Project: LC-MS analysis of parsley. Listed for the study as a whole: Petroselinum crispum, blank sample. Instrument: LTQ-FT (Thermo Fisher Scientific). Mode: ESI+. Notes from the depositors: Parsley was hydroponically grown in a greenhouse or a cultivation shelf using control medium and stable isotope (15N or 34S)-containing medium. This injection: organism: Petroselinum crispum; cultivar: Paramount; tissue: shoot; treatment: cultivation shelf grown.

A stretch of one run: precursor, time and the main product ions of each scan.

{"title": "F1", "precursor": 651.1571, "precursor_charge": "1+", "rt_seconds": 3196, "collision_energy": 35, "mz": [271.1323, 519.1789, 520.2670, 272.1377, 565.1528, 433.1272, 475.1877, 403.3130, 566.2365, 434.1713], "relInt": [100, 72, 13, 12, 7, 4, 4, 3, 1, 1]}

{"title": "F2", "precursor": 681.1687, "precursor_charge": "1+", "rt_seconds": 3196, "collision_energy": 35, "mz": [301.1132, 549.1263, 286.0781, 595.0656, 463.2042, 505.2715, 258.1438, 433.2960, 663.3604, 662.3088], "relInt": [100, 49, 11, 9, 5, 4, 3, 3, 2, 2]}

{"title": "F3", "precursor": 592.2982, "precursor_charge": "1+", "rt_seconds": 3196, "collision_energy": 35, "mz": [574.3788, 411.0012, 219.0687, 201.2140, 560.4454, 468.2513, 548.3761, 395.3224, 173.2263, 538.8980], "relInt": [100, 76, 40, 24, 19, 14, 12, 11, 11, 10]}

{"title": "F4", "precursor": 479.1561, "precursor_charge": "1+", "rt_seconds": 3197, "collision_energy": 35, "mz": [331.2739, 462.2542, 461.2514, 315.0425, 463.2966, 317.2640, 436.2870, 327.3064, 325.0825, 437.1186], "relInt": [100, 84, 36, 29, 27, 25, 21, 17, 14, 12]}

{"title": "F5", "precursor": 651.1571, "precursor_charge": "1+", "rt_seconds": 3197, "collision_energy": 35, "mz": [271.1602, 272.0674, 520.1339, 521.1357, 273.0826, 519.1541, 566.1795, 567.1739, 477.2472, 634.2411], "relInt": [100, 94, 82, 57, 28, 25, 9, 5, 5, 5]}

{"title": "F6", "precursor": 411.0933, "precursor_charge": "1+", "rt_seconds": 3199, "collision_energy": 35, "mz": [162.9467, 393.2115, 307.1846, 144.9793, 181.0455, 134.9950, 126.9919, 351.0963], "relInt": [100, 14, 12, 5, 3, 3, 2, 1]}

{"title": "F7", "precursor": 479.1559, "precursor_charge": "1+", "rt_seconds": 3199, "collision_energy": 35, "mz": [462.3675, 315.2441, 435.3976, 461.5161, 452.4638, 449.2785, 318.2554, 418.2163, 331.2859, 451.7836], "relInt": [100, 38, 23, 20, 15, 15, 13, 12, 10, 9]}

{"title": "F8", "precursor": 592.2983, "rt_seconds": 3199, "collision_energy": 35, "mz": [411.1811, 574.6013, 573.8893, 219.2643, 460.2870, 575.9546, 201.2403, 332.3306, 405.9562, 531.8818], "relInt": [100, 85, 42, 34, 13, 11, 10, 10, 9, 9]}

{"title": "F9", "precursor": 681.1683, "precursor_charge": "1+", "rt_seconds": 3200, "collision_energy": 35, "mz": [301.1173, 549.1790, 286.1423, 595.1522, 463.1024, 505.2491, 258.1636, 433.2008, 662.2042, 663.2526], "relInt": [100, 51, 8, 5, 4, 4, 2, 2, 2, 2]}

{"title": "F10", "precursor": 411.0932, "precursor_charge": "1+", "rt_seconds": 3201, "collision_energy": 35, "mz": [162.9387, 393.2611, 307.0876, 144.9616, 181.0330, 126.9294, 392.2653, 134.9640, 231.0096, 213.0340], "relInt": [100, 17, 14, 5, 3, 3, 3, 2, 2, 1]}

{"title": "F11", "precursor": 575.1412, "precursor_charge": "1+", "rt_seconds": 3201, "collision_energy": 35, "mz": [557.4232, 556.4387, 565.3277, 539.4202, 271.3130, 558.4966, 473.3143, 395.1415, 441.9919, 399.1273], "relInt": [100, 63, 27, 26, 21, 13, 13, 11, 11, 11]}

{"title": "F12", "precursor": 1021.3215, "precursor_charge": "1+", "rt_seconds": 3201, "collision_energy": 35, "mz": [975.2794, 939.3041, 957.2484, 519.3003, 773.1844, 890.0093, 859.4354, 858.2576, 885.8390, 1002.0144], "relInt": [100, 40, 37, 35, 28, 25, 19, 19, 13, 11]}

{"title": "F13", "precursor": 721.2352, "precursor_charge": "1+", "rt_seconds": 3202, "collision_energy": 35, "mz": [271.1344, 589.2855, 403.2251, 702.4424, 519.2283, 703.3591, 433.1982, 283.1757, 631.3278, 559.3651], "relInt": [100, 95, 11, 8, 5, 5, 5, 3, 3, 3]}

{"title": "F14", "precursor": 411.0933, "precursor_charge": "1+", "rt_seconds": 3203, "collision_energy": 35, "mz": [162.9509, 393.1702, 307.1025, 145.0323, 180.9694, 126.8737, 135.0495, 213.0345, 231.0530, 351.1205], "relInt": [100, 16, 13, 7, 3, 3, 1, 1, 1, 1]}

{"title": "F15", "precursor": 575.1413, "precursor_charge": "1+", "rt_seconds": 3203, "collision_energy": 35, "mz": [556.4741, 557.3939, 395.3521, 431.3067, 327.1300, 471.1160, 489.1163, 333.3004, 530.4453, 392.0405], "relInt": [100, 90, 48, 31, 27, 24, 23, 22, 21, 20]}

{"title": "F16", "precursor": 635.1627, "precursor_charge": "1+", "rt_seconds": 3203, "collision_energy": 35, "mz": [255.1059, 503.2426, 301.2217, 616.3138, 617.3604, 549.2487, 417.2089, 387.1763, 271.1478, 599.4633], "relInt": [100, 90, 27, 19, 14, 8, 5, 3, 2, 2]}

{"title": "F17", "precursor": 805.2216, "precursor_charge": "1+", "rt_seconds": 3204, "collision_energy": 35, "mz": [519.1683, 271.1564, 520.1315, 433.1453, 557.2286, 272.2027, 787.3574, 475.1032, 719.2054, 539.2626], "relInt": [100, 63, 17, 7, 6, 6, 3, 3, 2, 2]}

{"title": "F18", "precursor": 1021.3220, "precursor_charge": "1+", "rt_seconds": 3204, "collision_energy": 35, "mz": [975.1381, 519.0598, 727.4855, 778.2181, 1005.0818, 779.4956, 333.3896, 773.0308, 957.1731, 736.2202], "relInt": [100, 61, 21, 20, 18, 18, 17, 16, 13, 12]}

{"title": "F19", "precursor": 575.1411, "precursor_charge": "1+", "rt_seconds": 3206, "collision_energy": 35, "mz": [556.3693, 557.3905, 395.2505, 514.5451, 393.3020, 468.5407, 539.0335, 511.2249, 366.0704, 532.3431], "relInt": [100, 67, 25, 24, 23, 16, 15, 15, 14, 13]}

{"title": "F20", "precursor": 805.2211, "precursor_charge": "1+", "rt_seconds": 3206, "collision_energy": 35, "mz": [519.1442, 271.0641, 520.1384, 433.1258, 272.1628, 557.2421, 475.1326, 787.2344, 719.2783, 501.2834], "relInt": [100, 67, 15, 8, 6, 6, 2, 2, 2, 2]}

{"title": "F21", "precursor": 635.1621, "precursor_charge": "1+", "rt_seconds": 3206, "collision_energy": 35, "mz": [503.2359, 255.0594, 301.2452, 617.2792, 616.3221, 549.0746, 387.2130, 286.0142, 271.1423, 599.3796], "relInt": [100, 89, 30, 18, 17, 8, 6, 5, 4, 3]}

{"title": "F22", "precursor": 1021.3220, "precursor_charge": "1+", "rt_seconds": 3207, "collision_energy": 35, "mz": [975.2936, 890.9596, 519.2524, 890.0299, 997.4089, 939.2681, 709.4587, 886.5371, 726.9854, 603.2626], "relInt": [100, 32, 31, 28, 11, 10, 9, 9, 9, 8]}

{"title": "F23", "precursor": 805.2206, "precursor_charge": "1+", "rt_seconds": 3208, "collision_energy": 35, "mz": [519.1835, 271.0762, 520.1791, 272.0941, 433.1995, 559.3502, 558.2570, 521.2349, 475.2706, 501.2325], "relInt": [100, 81, 34, 13, 9, 7, 3, 3, 3, 3]}

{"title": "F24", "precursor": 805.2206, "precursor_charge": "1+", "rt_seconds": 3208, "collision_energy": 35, "mz": [519.1492, 271.0728, 520.1591, 433.1876, 557.3544, 272.0544, 475.2859, 787.3373, 719.2276, 501.2206], "relInt": [100, 61, 12, 8, 7, 4, 3, 2, 2, 1]}

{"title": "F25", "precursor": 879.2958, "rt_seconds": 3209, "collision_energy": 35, "mz": [519.1902, 861.2632, 271.1648, 613.2896, 549.1881, 860.5557, 631.3266, 433.0919, 561.1255, 520.3442], "relInt": [100, 67, 60, 9, 9, 9, 7, 6, 4, 3]}

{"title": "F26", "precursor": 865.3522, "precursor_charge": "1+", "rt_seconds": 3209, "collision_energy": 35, "mz": [271.1368, 433.0952, 703.4184, 519.3122, 847.3899, 415.3381, 685.3859, 832.5190, 313.0393, 829.7868], "relInt": [100, 66, 24, 21, 12, 8, 7, 4, 3, 3]}

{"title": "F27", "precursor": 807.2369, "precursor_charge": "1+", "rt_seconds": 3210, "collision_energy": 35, "mz": [519.1692, 271.0883, 520.1991, 433.0883, 559.2512, 272.1098, 475.1530, 721.1827, 501.2005, 789.2470], "relInt": [100, 75, 10, 8, 7, 5, 3, 2, 2, 2]}

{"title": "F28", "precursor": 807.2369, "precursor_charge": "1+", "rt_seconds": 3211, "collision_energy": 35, "mz": [519.1536, 271.1291, 433.1389, 559.2206, 475.2695, 520.1882, 789.2402, 501.2994, 721.1516, 272.2208], "relInt": [100, 69, 9, 6, 3, 3, 2, 2, 2, 2]}

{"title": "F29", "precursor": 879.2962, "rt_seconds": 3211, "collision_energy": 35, "mz": [519.1814, 861.2305, 271.1074, 613.3378, 860.5347, 631.4735, 549.3000, 520.2313, 843.4927, 313.2878], "relInt": [100, 63, 57, 11, 10, 8, 7, 4, 3, 2]}

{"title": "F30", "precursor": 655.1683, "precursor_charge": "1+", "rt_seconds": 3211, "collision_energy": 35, "mz": [369.1263, 287.1837, 207.0688, 479.3062, 637.2286, 522.2575, 329.1377, 271.3143, 272.1855, 273.0834], "relInt": [100, 99, 92, 38, 20, 16, 15, 13, 13, 12]}
